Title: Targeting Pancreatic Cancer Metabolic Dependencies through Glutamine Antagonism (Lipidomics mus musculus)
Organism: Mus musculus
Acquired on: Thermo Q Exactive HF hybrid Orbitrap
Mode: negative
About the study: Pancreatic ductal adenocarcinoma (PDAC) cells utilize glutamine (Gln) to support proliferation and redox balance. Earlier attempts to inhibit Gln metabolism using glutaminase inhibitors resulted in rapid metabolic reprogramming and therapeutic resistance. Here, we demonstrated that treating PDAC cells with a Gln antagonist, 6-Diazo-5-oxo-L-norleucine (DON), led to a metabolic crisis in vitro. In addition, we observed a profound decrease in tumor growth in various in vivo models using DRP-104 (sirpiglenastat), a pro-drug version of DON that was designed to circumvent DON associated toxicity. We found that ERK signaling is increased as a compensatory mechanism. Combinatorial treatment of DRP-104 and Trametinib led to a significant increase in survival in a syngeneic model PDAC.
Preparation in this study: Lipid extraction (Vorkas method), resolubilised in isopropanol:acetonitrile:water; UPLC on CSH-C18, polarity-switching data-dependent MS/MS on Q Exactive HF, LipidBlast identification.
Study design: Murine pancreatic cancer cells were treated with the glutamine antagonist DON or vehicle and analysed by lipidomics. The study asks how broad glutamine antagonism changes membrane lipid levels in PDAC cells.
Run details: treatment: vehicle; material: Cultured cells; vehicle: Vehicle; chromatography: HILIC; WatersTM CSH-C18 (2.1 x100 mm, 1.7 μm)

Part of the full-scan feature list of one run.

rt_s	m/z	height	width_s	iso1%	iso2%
932	405.268	8.7e3	59	-	-
932	739.610	8.7e3	10	-	-
932	383.984	7.7e3	15	-	-
932	382.169	7.7e3	18	-	-
932	459.327	7.6e3	20	-	-
934	744.593	4.0e4	9	41	-
934	373.011	3.2e4	181	-	-
934	968.675	2.6e4	6	-	-
934	770.608	2.3e4	7	51	-
934	726.524	1.9e4	6	-	-
934	387.026	1.8e4	114	-	-
934	391.427	1.1e4	100	-	-
934	508.985	8.4e3	29	-	-
934	701.416	6.7e3	14	-	-
935	782.608	7.2e4	6	59	17
935	858.661	6.2e4	8	47	-
935	736.611	5.9e4	6	38	-
935	899.723	1.7e4	6	-	-
935	473.211	7.0e3	22	-	-
935	361.970	6.4e3	22	-	-
937	845.676	6.8e4	5	44	-
937	702.616	6.3e4	7	54	-
937	778.567	6.1e4	5	54	-
937	941.695	5.0e4	9	75	-
937	927.681	3.0e4	8	-	-
937	663.558	3.0e4	13	-	-
937	366.994	1.9e4	127	-	-
937	790.480	1.4e4	86	-	-
937	1009.683	1.3e4	10	-	-
937	733.611	1.3e4	9	-	-
937	711.599	1.3e4	9	-	-
937	723.536	6.4e3	18	-	-
938	627.551	3.7e4	11	-	-
938	624.577	2.0e4	19	-	-
938	1009.750	8.4e3	5	-	-
939	650.574	5.5e4	13	47	-
939	653.550	5.0e4	11	-	-
939	708.544	2.0e4	4	-	-
939	626.530	1.2e4	8	-	-
941	846.661	7.3e4	7	-	-
